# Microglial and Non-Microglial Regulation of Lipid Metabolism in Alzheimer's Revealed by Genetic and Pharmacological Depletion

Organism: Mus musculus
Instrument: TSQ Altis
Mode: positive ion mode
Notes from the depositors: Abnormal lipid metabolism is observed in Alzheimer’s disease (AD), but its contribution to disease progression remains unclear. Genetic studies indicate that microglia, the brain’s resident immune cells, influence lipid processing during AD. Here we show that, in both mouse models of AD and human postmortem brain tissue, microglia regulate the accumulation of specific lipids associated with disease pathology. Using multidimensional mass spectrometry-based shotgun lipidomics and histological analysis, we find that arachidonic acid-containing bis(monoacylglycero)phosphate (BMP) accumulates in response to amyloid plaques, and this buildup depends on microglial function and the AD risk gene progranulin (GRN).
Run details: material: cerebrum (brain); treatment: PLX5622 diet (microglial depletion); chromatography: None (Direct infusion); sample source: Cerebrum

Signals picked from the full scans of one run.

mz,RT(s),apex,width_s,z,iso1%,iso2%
958.0,313,1.9e5,14,-,-,-
976.7,314,2.6e5,32,1,91,-
902.1,314,2.4e5,18,-,-,-
702.5,314,2.4e5,40,-,-,-
648.9,314,2.3e5,6,-,-,-
670.0,314,2.3e5,10,-,-,-
943.0,314,2.2e5,20,-,-,-
962.7,315,2.1e5,5,-,-,-
670.8,315,1.6e5,9,-,-,-
997.1,316,2.5e5,261,1,90,-
933.6,316,2.5e5,22,-,-,-
950.0,316,2.4e5,14,-,-,-
876.1,316,2.3e5,20,-,-,-
988.0,316,2.2e5,31,-,-,-
607.2,316,1.5e5,10,-,-,-
979.9,317,2.5e5,10,-,-,-
879.0,317,2.3e5,5,-,-,-
617.8,317,2.1e5,14,-,-,-
959.9,317,2.0e5,7,-,-,-
983.5,317,1.9e5,8,-,-,-
905.8,317,2.6e5,8,-,-,-
960.8,317,2.6e5,14,-,-,-
639.5,317,2.6e5,14,-,-,-
947.1,317,2.3e5,10,-,-,-
631.9,317,2.2e5,7,-,-,-
628.2,317,1.2e5,5,-,-,-
614.9,318,2.0e5,34,-,-,-
602.7,318,1.5e5,6,-,-,-
995.6,319,2.7e5,16,-,-,-
941.9,319,2.6e5,10,-,-,-
984.2,319,2.5e5,7,-,-,-
922.0,319,2.4e5,294,-,-,-
917.6,319,2.4e5,12,-,-,-
944.2,319,2.3e5,17,-,-,-
677.6,319,2.2e5,16,-,-,-
661.8,319,2.2e5,21,-,-,-
930.2,319,2.1e5,10,-,-,-
970.0,320,2.6e5,297,-,-,-
963.1,320,2.5e5,12,-,-,-
905.5,320,2.3e5,33,-,-,-
924.0,320,2.2e5,30,-,-,-
671.9,320,2.1e5,8,-,-,-
649.7,320,1.9e5,20,-,-,-
641.7,320,1.8e5,26,-,-,-
637.0,320,1.8e5,22,-,-,-
607.9,320,1.5e5,12,-,-,-
951.2,321,2.5e5,32,-,-,-
659.7,321,2.1e5,8,-,-,-
977.5,321,2.5e5,49,-,-,-
937.3,321,2.5e5,6,-,-,-
866.9,321,2.4e5,14,-,-,-
660.5,321,2.0e5,18,-,-,-
672.3,322,2.4e5,12,-,-,-
922.9,322,2.1e5,10,-,-,-
636.2,322,1.7e5,6,-,-,-
890.4,323,2.6e5,8,-,-,-
958.0,323,2.6e5,10,-,-,-
703.3,323,2.5e5,7,-,-,-
639.2,323,2.4e5,266,-,-,-
980.7,323,2.4e5,25,-,-,-
714.0,323,2.1e5,10,-,-,-
619.7,323,1.7e5,6,-,-,-
635.3,323,1.7e5,6,-,-,-
863.8,324,2.6e5,9,-,-,-
975.8,324,2.4e5,31,-,-,-
643.2,324,2.3e5,19,-,-,-
618.5,324,2.2e5,18,-,-,-
889.2,325,2.7e5,6,-,-,-
903.7,325,2.6e5,30,-,-,-
968.8,325,2.6e5,18,-,-,-
931.4,325,2.5e5,19,-,-,-
966.5,325,2.2e5,7,-,-,-
612.7,325,1.3e5,15,-,-,-
956.2,325,2.5e5,6,-,-,-
943.3,325,2.4e5,23,-,-,-
608.3,325,1.5e5,19,-,-,-
926.6,326,2.5e5,272,-,-,-
663.4,326,2.1e5,41,-,-,-
954.4,326,2.0e5,8,-,-,-
635.7,326,2.0e5,25,-,-,-
879.3,326,1.9e5,7,-,-,-
988.7,327,2.6e5,28,-,-,-
972.9,327,2.5e5,6,-,-,-
907.0,327,2.5e5,8,-,-,-
908.4,327,2.3e5,8,-,-,-
663.6,327,2.2e5,24,-,-,-
643.7,328,2.2e5,43,-,-,-
919.4,328,1.9e5,11,-,-,-
931.8,328,1.7e5,3,-,-,-
649.0,328,1.6e5,11,-,-,-
970.7,329,2.4e5,40,-,-,-
891.8,329,2.4e5,18,-,-,-
877.1,329,2.3e5,9,-,-,-
641.7,329,1.9e5,46,-,-,-
666.0,329,1.8e5,16,-,-,-
857.3,329,2.4e5,19,-,-,-
993.3,329,2.3e5,8,-,-,-
616.6,329,1.6e5,6,-,-,-
607.3,329,1.6e5,10,-,-,-
875.6,330,2.7e5,22,-,-,-
